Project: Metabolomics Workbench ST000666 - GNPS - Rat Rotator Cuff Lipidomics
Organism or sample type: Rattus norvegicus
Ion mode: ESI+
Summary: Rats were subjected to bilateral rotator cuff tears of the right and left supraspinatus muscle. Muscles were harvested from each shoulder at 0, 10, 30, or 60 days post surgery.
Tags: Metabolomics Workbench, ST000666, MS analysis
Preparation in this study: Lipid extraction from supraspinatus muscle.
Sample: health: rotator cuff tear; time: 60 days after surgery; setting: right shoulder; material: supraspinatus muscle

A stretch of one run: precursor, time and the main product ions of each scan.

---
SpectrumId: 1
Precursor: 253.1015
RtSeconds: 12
ions:
- [59.0635, 353]
- [116.9681, 296]
- [195.0357, 999]

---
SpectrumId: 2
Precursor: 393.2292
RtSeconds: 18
ions:
- [143.1557, 59]
- [148.8879, 52]
- [149.0226, 999]
- [167.0342, 104]
- [195.0348, 98]
- [199.1444, 63]
- [217.0175, 53]
- [232.9818, 88]
- [250.9905, 41]
- [269.0052, 140]
- [279.1617, 80]
- [293.0036, 44]
- [310.1501, 81]
- [311.0159, 72]
- [350.8894, 48]
- [361.1460, 42]

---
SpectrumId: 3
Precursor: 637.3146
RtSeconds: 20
ions:
- [59.0634, 52]
- [155.0697, 62]
- [173.0804, 49]
- [208.1005, 29]
- [217.1058, 87]
- [261.1337, 38]
- [316.1513, 22]
- [389.1808, 36]
- [413.9970, 31]
- [424.1976, 35]
- [433.2064, 86]
- [434.2064, 24]
- [477.2307, 33]
- [527.7523, 19]
- [549.7622, 14]
- [558.7732, 25]
- [605.2854, 28]
- [613.7916, 38]
- [622.7977, 31]
- [631.3088, 211]
- [635.3141, 15]
- [637.3171, 999]

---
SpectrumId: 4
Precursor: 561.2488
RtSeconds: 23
ions:
- [150.9758, 90]
- [299.0090, 66]
- [314.9829, 157]
- [473.0283, 40]
- [473.1622, 889]
- [478.9875, 70]
- [517.2238, 652]
- [517.3422, 36]
- [561.2502, 999]

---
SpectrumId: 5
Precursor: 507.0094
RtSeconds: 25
ions:
- [187.0990, 86]
- [189.0959, 22]
- [285.0760, 22]
- [395.0428, 57]
- [397.0417, 81]
- [471.1632, 136]
- [475.1923, 442]
- [507.0104, 999]

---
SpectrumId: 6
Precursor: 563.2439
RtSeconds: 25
ions:
- [300.9452, 41]
- [464.9524, 28]
- [519.2152, 150]
- [535.1688, 609]
- [563.2459, 999]

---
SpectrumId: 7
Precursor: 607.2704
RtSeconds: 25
ions:
- [519.2167, 42]
- [535.1688, 208]
- [563.2450, 859]
- [607.2715, 999]

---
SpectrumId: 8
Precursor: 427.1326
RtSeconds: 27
ions:
- [104.9910, 11]
- [159.1159, 18]
- [187.1478, 10]
- [213.1631, 11]
- [227.1423, 11]
- [232.9924, 87]
- [233.1016, 30]
- [245.1572, 11]
- [262.9780, 90]
- [263.0020, 12]
- [338.2540, 31]
- [344.9811, 175]
- [345.1649, 23]
- [345.1754, 18]
- [355.2576, 27]
- [356.2648, 237]
- [374.2729, 158]
- [392.2747, 14]
- [392.2926, 14]
- [427.1339, 999]

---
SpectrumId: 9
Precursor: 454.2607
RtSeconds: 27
ions:
- [155.0689, 161]
- [173.0810, 117]
- [217.1062, 82]
- [261.1303, 112]
- [262.9805, 46]
- [344.9829, 98]
- [349.1818, 67]
- [356.2654, 302]
- [374.2741, 113]
- [427.1349, 735]
- [427.1883, 44]
- [427.3177, 72]
- [437.2350, 231]
- [454.2629, 999]

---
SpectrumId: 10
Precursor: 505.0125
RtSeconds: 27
ions:
- [151.1212, 28]
- [155.0686, 29]
- [173.0794, 32]
- [187.0986, 132]
- [261.1339, 29]
- [285.0723, 31]
- [305.1533, 22]
- [395.0455, 124]
- [437.2323, 23]
- [445.0556, 22]
- [454.2630, 53]
- [481.2610, 63]
- [491.1401, 26]
- [491.2582, 510]
- [498.2886, 247]
- [505.0113, 999]

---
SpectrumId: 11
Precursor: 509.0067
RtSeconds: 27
ions:
- [151.1226, 33]
- [187.0979, 181]
- [189.0952, 47]
- [285.0752, 45]
- [395.0421, 154]
- [397.0408, 78]
- [399.0370, 42]
- [491.2548, 183]
- [498.2872, 110]
- [505.0115, 787]
- [509.0059, 999]

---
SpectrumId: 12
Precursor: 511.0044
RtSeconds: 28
ions:
- [187.0994, 126]
- [189.0968, 84]
- [285.0746, 57]
- [395.0425, 67]
- [397.0407, 127]
- [399.0371, 105]
- [491.2615, 111]
- [498.2888, 61]
- [505.0121, 381]
- [509.0061, 999]
- [511.0047, 465]
